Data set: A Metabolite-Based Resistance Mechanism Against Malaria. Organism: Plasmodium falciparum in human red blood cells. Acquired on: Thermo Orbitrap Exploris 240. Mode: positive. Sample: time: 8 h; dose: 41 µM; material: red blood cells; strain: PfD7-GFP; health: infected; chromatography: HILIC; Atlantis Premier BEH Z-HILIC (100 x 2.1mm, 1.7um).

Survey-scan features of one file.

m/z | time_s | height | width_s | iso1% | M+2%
669.179 | 175 | 2.1e5 | 20 | 45 | 33
200.085 | 175 | 1.8e5 | 5 | - | -
690.109 | 175 | 1.3e5 | 29 | 37 | 33
674.135 | 175 | 1.0e5 | 38 | 41 | -
697.210 | 176 | 6.6e4 | 44 | - | -
696.190 | 176 | 5.5e4 | 14 | - | -
396.224 | 176 | 5.0e4 | 16 | - | -
171.149 | 177 | 3.0e5 | 67 | - | -
163.123 | 177 | 7.0e4 | 18 | - | -
200.085 | 178 | 2.1e5 | 8 | 9 | -
360.362 | 178 | 9.5e4 | 199 | - | -
616.237 | 178 | 4.1e4 | 21 | - | -
701.141 | 180 | 9.3e4 | 47 | 28 | -
167.093 | 181 | 1.2e5 | 22 | - | -
203.183 | 182 | 1.4e5 | 18 | - | -
878.307 | 182 | 4.0e4 | 25 | 59 | -
700.137 | 183 | 2.1e5 | 54 | - | -
685.166 | 183 | 1.7e5 | 59 | 24 | -
707.222 | 183 | 8.2e4 | 38 | - | -
247.135 | 183 | 5.9e4 | 6 | - | -
85.076 | 183 | 4.8e4 | 25 | - | -
660.213 | 184 | 1.2e5 | 42 | - | -
720.234 | 184 | 4.4e4 | 36 | 53 | -
185.983 | 185 | 2.7e5 | 9 | - | -
276.180 | 185 | 1.3e5 | 20 | - | -
104.070 | 185 | 8.3e4 | 25 | - | -
248.141 | 185 | 6.6e4 | 16 | - | -
247.152 | 185 | 6.5e4 | 16 | - | -
201.138 | 185 | 5.1e4 | 19 | - | -
245.128 | 185 | 7.1e4 | 17 | - | -
708.242 | 185 | 6.2e4 | 40 | - | -
246.187 | 185 | 5.0e4 | 14 | - | -
285.100 | 185 | 3.9e4 | 18 | - | -
862.312 | 186 | 1.5e5 | 16 | 47 | 16
684.163 | 187 | 3.9e5 | 53 | - | -
661.174 | 187 | 6.8e4 | 44 | - | -
661.234 | 187 | 4.6e4 | 35 | - | -
191.048 | 187 | 4.4e4 | 14 | - | -
76.039 | 189 | 3.2e5 | 7 | - | -
185.983 | 189 | 2.7e5 | 6 | - | -
83.060 | 189 | 2.6e5 | 44 | - | -
269.126 | 189 | 5.2e4 | 16 | - | -
60.081 | 189 | 4.7e4 | 5 | - | -
305.197 | 189 | 4.4e4 | 16 | - | -
195.122 | 192 | 3.9e5 | 9 | - | -
706.219 | 192 | 2.0e5 | 37 | - | -
102.128 | 193 | 1.5e5 | 150 | - | -
240.102 | 193 | 4.6e4 | 18 | - | -
174.149 | 194 | 6.0e4 | 17 | - | -
247.154 | 195 | 4.1e4 | 12 | - | -
114.066 | 196 | 4.6e5 | 10 | - | -
218.131 | 197 | 4.2e4 | 19 | - | -
190.107 | 198 | 2.5e5 | 8 | - | -
69.045 | 198 | 5.1e4 | 24 | - | -
76.039 | 199 | 3.1e5 | 15 | - | -
185.983 | 199 | 2.8e5 | 12 | - | -
707.239 | 199 | 1.5e5 | 36 | - | -
218.145 | 199 | 5.5e4 | 8 | - | -
114.066 | 201 | 5.0e5 | 11 | 6 | -
375.321 | 202 | 8.8e4 | 40 | - | -
104.107 | 203 | 2.3e5 | 3 | - | -
118.086 | 203 | 2.2e5 | 107 | - | -
60.081 | 203 | 1.7e5 | 16 | - | -
61.084 | 203 | 3.8e4 | 15 | - | -
194.117 | 204 | 1.8e5 | 63 | - | -
195.123 | 205 | 4.2e5 | 22 | - | -
374.301 | 205 | 7.9e4 | 37 | - | -
184.985 | 208 | 3.6e5 | 6 | - | -
148.114 | 209 | 3.9e5 | 4 | - | -
191.111 | 212 | 6.6e4 | 20 | - | -
76.039 | 214 | 3.1e5 | 15 | - | -
104.121 | 214 | 8.0e4 | 4 | - | -
104.092 | 214 | 6.7e4 | 5 | - | -
160.133 | 214 | 5.3e4 | 26 | - | -
279.134 | 214 | 4.3e4 | 22 | - | -
84.081 | 215 | 1.6e5 | 81 | - | -
192.121 | 217 | 3.9e4 | 16 | - | -
104.134 | 218 | 6.7e4 | 6 | - | -
104.078 | 218 | 6.3e4 | 9 | - | -
540.447 | 219 | 5.7e4 | 82 | - | -
284.206 | 220 | 1.1e5 | 25 | - | -
60.081 | 220 | 7.8e4 | 5 | - | -
184.985 | 221 | 4.1e5 | 12 | - | -
231.170 | 221 | 2.2e5 | 17 | 15 | -
104.102 | 221 | 1.1e5 | 9 | - | -
104.098 | 221 | 7.3e4 | 10 | - | -
261.131 | 221 | 6.8e4 | 13 | - | -
104.096 | 221 | 6.1e4 | 10 | - | -
147.117 | 222 | 2.0e5 | 26 | - | -
104.092 | 222 | 1.6e5 | 8 | - | -
276.101 | 223 | 4.0e4 | 15 | - | -
105.104 | 224 | 4.3e5 | 17 | 10 | -
104.120 | 224 | 1.5e5 | 6 | - | -
104.093 | 224 | 9.5e4 | 10 | - | -
207.206 | 224 | 6.0e4 | 14 | - | -
243.183 | 225 | 5.7e4 | 10 | - | -
149.117 | 225 | 4.1e4 | 24 | - | -
76.039 | 226 | 2.8e5 | 4 | - | -
104.112 | 228 | 1.8e5 | 8 | - | -
146.117 | 228 | 5.6e4 | 24 | - | -
